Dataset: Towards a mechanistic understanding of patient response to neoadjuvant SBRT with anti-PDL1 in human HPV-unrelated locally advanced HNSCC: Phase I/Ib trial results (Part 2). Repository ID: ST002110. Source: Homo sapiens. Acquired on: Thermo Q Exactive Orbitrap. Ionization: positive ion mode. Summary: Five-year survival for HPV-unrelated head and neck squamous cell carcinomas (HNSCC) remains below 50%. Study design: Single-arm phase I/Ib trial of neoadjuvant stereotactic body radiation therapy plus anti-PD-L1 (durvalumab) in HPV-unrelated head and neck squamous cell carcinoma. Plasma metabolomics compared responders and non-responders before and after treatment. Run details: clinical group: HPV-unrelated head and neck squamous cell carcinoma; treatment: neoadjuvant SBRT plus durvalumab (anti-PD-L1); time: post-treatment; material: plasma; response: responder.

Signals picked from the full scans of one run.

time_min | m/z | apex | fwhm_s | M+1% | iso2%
1.83 | 165.983 | 7.5e4 | 2 | - | -
1.83 | 100.957 | 5.5e4 | 3 | - | -
1.83 | 226.012 | 3.9e5 | 3 | - | -
1.83 | 198.017 | 3.9e5 | 3 | - | -
1.83 | 227.010 | 3.4e5 | 3 | - | -
1.83 | 464.191 | 3.4e5 | 2 | - | -
1.83 | 153.993 | 3.3e5 | 3 | - | -
1.83 | 181.086 | 2.6e5 | 2 | - | -
1.83 | 207.017 | 2.5e5 | 3 | - | -
1.83 | 89.507 | 2.4e5 | 6 | - | -
1.83 | 137.096 | 2.4e5 | 2 | - | -
1.83 | 190.979 | 2.2e5 | 3 | - | -
1.83 | 302.232 | 2.2e5 | 2 | - | -
1.83 | 172.956 | 2.1e5 | 3 | - | -
1.83 | 291.180 | 2.1e5 | 2 | - | -
1.83 | 132.035 | 2.1e5 | 2 | - | -
1.83 | 659.834 | 2.0e5 | 2 | - | -
1.83 | 110.522 | 1.9e5 | 3 | - | -
1.83 | 143.981 | 1.6e5 | 3 | - | -
1.83 | 172.975 | 1.6e5 | 3 | - | -
1.83 | 130.522 | 1.6e5 | 2 | - | -
1.83 | 193.122 | 1.4e5 | 3 | - | -
1.83 | 200.070 | 1.3e5 | 2 | - | -
1.83 | 192.976 | 1.3e5 | 4 | - | -
1.83 | 98.014 | 1.3e5 | 4 | - | -
1.83 | 133.530 | 1.1e5 | 3 | - | -
1.83 | 182.012 | 1.1e5 | 3 | - | -
1.83 | 194.975 | 8.2e4 | 2 | - | -
1.83 | 270.040 | 8.1e4 | 2 | - | -
1.83 | 117.091 | 8.0e4 | 1 | - | -
1.83 | 102.509 | 6.5e4 | 2 | - | -
1.83 | 143.070 | 6.4e4 | 2 | - | -
1.83 | 113.059 | 5.8e4 | 4 | - | -
1.83 | 349.007 | 5.6e4 | 2 | - | -
1.84 | 400.290 | 2.1e5 | 2 | - | -
1.84 | 259.117 | 2.0e5 | 2 | - | -
1.84 | 356.264 | 2.0e5 | 1 | - | -
1.84 | 69.069 | 1.6e5 | 5 | - | -
1.84 | 295.211 | 1.4e5 | 1 | - | -
1.84 | 299.110 | 1.2e5 | 2 | - | -
1.84 | 112.518 | 1.0e5 | 5 | - | -
1.84 | 211.133 | 8.9e4 | 3 | - | -
1.84 | 137.132 | 4.4e5 | 2 | - | -
1.84 | 244.011 | 3.7e5 | 2 | - | -
1.84 | 85.065 | 3.5e5 | 3 | - | -
1.84 | 444.316 | 2.9e5 | 2 | - | -
1.84 | 214.143 | 2.9e5 | 1 | - | -
1.84 | 520.340 | 2.6e5 | 7 | - | -
1.84 | 488.342 | 2.3e5 | 2 | - | -
1.84 | 225.112 | 2.1e5 | 2 | - | -
1.84 | 532.368 | 2.0e5 | 2 | - | -
1.84 | 165.091 | 1.9e5 | 5 | - | -
1.84 | 251.185 | 1.9e5 | 2 | - | -
1.84 | 177.054 | 1.7e5 | 2 | - | -
1.84 | 277.102 | 1.7e5 | 2 | - | -
1.84 | 326.032 | 1.6e5 | 2 | - | -
1.84 | 327.076 | 1.4e5 | 2 | - | -
1.84 | 171.101 | 1.4e5 | 2 | - | -
1.84 | 287.033 | 1.4e5 | 3 | - | -
1.84 | 429.293 | 1.3e5 | 1 | - | -
1.84 | 576.395 | 1.2e5 | 1 | - | -
1.84 | 334.077 | 1.1e5 | 3 | - | -
1.84 | 257.138 | 1.0e5 | 3 | - | -
1.84 | 323.034 | 9.8e4 | 3 | - | -
1.84 | 125.096 | 9.0e4 | 3 | - | -
1.84 | 290.055 | 9.0e4 | 2 | - | -
1.84 | 221.117 | 6.8e4 | 2 | - | -
1.85 | 560.306 | 2.8e5 | 2 | 38 | -
1.85 | 185.059 | 2.4e5 | 2 | - | -
1.85 | 166.045 | 2.1e5 | 2 | - | -
1.85 | 289.057 | 1.5e5 | 2 | - | -
1.85 | 246.006 | 1.3e5 | 2 | - | -
1.85 | 242.011 | 1.3e5 | 2 | - | -
1.85 | 327.086 | 1.2e5 | 2 | - | -
1.85 | 135.080 | 1.2e5 | 4 | - | -
1.85 | 508.375 | 6.7e4 | 6 | - | -
1.85 | 88.084 | 6.2e4 | 2 | - | -
1.85 | 561.372 | 5.5e4 | 2 | - | -
1.85 | 482.295 | 4.8e5 | 2 | - | -
1.85 | 169.122 | 4.4e5 | 2 | - | -
1.85 | 170.081 | 4.0e5 | 2 | - | -
1.85 | 527.182 | 2.8e5 | 1 | - | -
1.85 | 133.101 | 2.7e5 | 2 | - | -
1.85 | 471.277 | 2.6e5 | 2 | - | -
1.85 | 557.165 | 2.5e5 | 2 | 58 | 93
1.85 | 495.236 | 2.5e5 | 1 | - | -
1.85 | 512.250 | 2.4e5 | 1 | - | -
1.85 | 146.117 | 2.3e5 | 2 | - | -
1.85 | 727.368 | 2.1e5 | 1 | - | -
1.85 | 96.081 | 1.9e5 | 2 | - | -
1.85 | 123.117 | 1.9e5 | 1 | - | -
1.85 | 489.226 | 1.7e5 | 2 | - | -
1.85 | 210.128 | 1.6e5 | 6 | - | -
1.85 | 546.253 | 1.5e5 | 1 | - | -
1.85 | 84.052 | 1.4e5 | 1 | - | -
1.85 | 503.215 | 1.3e5 | 1 | - | -
1.85 | 238.145 | 1.1e5 | 1 | - | -
1.85 | 311.146 | 9.4e4 | 3 | - | -
1.85 | 517.344 | 8.8e4 | 2 | - | -
1.85 | 119.085 | 7.8e4 | 1 | - | -
1.85 | 116.070 | 7.8e4 | 6 | - | -
1.86 | 514.186 | 4.1e5 | 2 | 40 | -
1.86 | 81.045 | 2.7e5 | 11 | - | -
1.86 | 518.192 | 2.2e5 | 2 | - | -
1.86 | 124.076 | 2.2e5 | 1 | - | -
1.86 | 526.183 | 2.1e5 | 2 | - | -
1.86 | 380.255 | 2.0e5 | 6 | - | -
1.86 | 245.009 | 1.9e5 | 2 | - | -
1.86 | 472.265 | 1.7e5 | 1 | - | -
1.86 | 299.127 | 1.5e5 | 2 | - | -
1.86 | 546.353 | 1.4e5 | 4 | - | -
1.86 | 81.070 | 1.4e5 | 3 | - | -
1.86 | 362.253 | 1.3e5 | 3 | - | -
1.86 | 336.078 | 1.1e5 | 2 | - | -
1.86 | 127.112 | 1.1e5 | 4 | - | -
1.86 | 286.035 | 1.1e5 | 3 | - | -
1.86 | 529.180 | 1.0e5 | 1 | - | -
1.86 | 578.140 | 9.1e4 | 2 | - | -
1.86 | 517.192 | 8.9e4 | 1 | - | -
1.86 | 198.148 | 5.8e4 | 2 | - | -
1.86 | 315.143 | 4.1e5 | 2 | - | -
1.86 | 621.204 | 3.9e5 | 1 | - | -
1.86 | 622.203 | 3.7e5 | 1 | - | -
1.86 | 227.127 | 3.5e5 | 3 | - | -
1.86 | 186.558 | 3.2e5 | 2 | - | -
1.86 | 186.059 | 3.0e5 | 3 | - | -
1.86 | 371.110 | 2.5e5 | 2 | - | -
1.86 | 291.195 | 2.4e5 | 3 | - | -
1.86 | 199.169 | 1.8e5 | 2 | - | -
1.86 | 150.128 | 1.7e5 | 8 | - | -
1.86 | 95.060 | 1.6e5 | 9 | - | -
1.86 | 482.323 | 1.4e5 | 6 | - | -
1.86 | 184.560 | 1.1e5 | 2 | - | -
1.86 | 431.099 | 8.4e4 | 1 | - | -
1.86 | 494.324 | 7.9e4 | 3 | - | -
1.87 | 328.248 | 3.8e5 | 2 | - | -
1.87 | 390.071 | 2.0e5 | 1 | - | -
1.87 | 267.120 | 1.4e5 | 2 | - | -
1.87 | 120.025 | 1.1e5 | 4 | - | -
1.88 | 367.208 | 4.0e5 | 3 | 23 | -
1.88 | 209.117 | 3.7e5 | 3 | - | -
1.88 | 507.232 | 2.3e5 | 1 | - | -
1.88 | 430.100 | 1.5e5 | 1 | - | -
1.88 | 389.073 | 1.4e5 | 1 | - | -
1.88 | 102.066 | 1.2e5 | 8 | - | -
1.88 | 100.510 | 1.1e5 | 3 | - | -
1.88 | 140.996 | 1.1e5 | 2 | - | -
1.88 | 303.180 | 1.1e5 | 2 | - | -
1.88 | 184.133 | 1.1e5 | 1 | - | -
1.88 | 145.122 | 9.2e4 | 3 | - | -
1.88 | 502.338 | 9.1e4 | 1 | - | -
1.88 | 393.698 | 8.9e4 | 1 | - | -
1.88 | 334.185 | 7.8e4 | 3 | - | -
1.88 | 242.982 | 7.8e4 | 2 | - | -
1.88 | 157.994 | 6.9e4 | 5 | - | -
1.88 | 108.067 | 5.3e4 | 5 | - | -
1.88 | 122.096 | 5.3e4 | 5 | - | -
1.88 | 177.951 | 5.1e4 | 2 | - | -
1.88 | 309.205 | 1.8e5 | 3 | - | -
1.88 | 505.232 | 1.7e5 | 1 | - | -
1.88 | 340.248 | 1.3e5 | 2 | - | -
1.88 | 353.135 | 1.2e5 | 1 | - | -
1.88 | 341.157 | 1.1e5 | 1 | - | -
1.88 | 478.325 | 1.1e5 | 2 | - | -
1.88 | 183.020 | 7.7e4 | 3 | - | -
1.88 | 182.012 | 7.7e4 | 2 | - | -
1.88 | 391.699 | 7.0e4 | 2 | - | -
1.88 | 132.055 | 6.9e4 | 9 | - | -
1.88 | 292.198 | 6.3e4 | 1 | - | -
1.88 | 235.132 | 6.0e4 | 5 | - | -
1.89 | 301.164 | 1.9e5 | 2 | - | -
1.89 | 172.976 | 7.6e4 | 2 | - | -
1.89 | 663.437 | 7.4e4 | 2 | - | -
1.89 | 224.011 | 6.0e4 | 3 | - | -
1.89 | 382.271 | 5.2e4 | 4 | - | -
1.89 | 201.112 | 5.1e4 | 3 | - | -
1.89 | 525.374 | 4.6e5 | 6 | 18 | -
1.89 | 216.981 | 4.3e5 | 3 | - | -
1.89 | 296.146 | 4.2e5 | 2 | 29 | -
1.89 | 223.988 | 4.2e5 | 5 | - | -
1.89 | 247.154 | 3.9e5 | 2 | - | -
1.89 | 184.073 | 3.8e5 | 5 | - | -
1.89 | 524.299 | 3.6e5 | 1 | 86 | -
1.89 | 198.017 | 3.5e5 | 2 | - | -
1.89 | 167.998 | 3.1e5 | 4 | - | -
1.89 | 318.657 | 3.1e5 | 1 | - | -
1.89 | 215.983 | 2.9e5 | 3 | - | -
1.89 | 226.012 | 2.9e5 | 3 | - | -
1.89 | 269.135 | 2.6e5 | 2 | - | -
1.89 | 132.035 | 2.3e5 | 3 | - | -
1.89 | 174.957 | 2.3e5 | 3 | - | -
1.89 | 208.015 | 2.0e5 | 6 | - | -
1.89 | 227.010 | 1.9e5 | 3 | - | -
1.89 | 207.101 | 1.9e5 | 2 | - | -
1.89 | 217.979 | 1.8e5 | 3 | - | -
1.89 | 185.114 | 1.6e5 | 2 | - | -
1.89 | 181.988 | 1.4e5 | 2 | - | -
1.89 | 330.263 | 1.3e5 | 1 | - | -
1.89 | 598.264 | 1.3e5 | 1 | - | -
1.89 | 172.956 | 1.2e5 | 2 | - | -
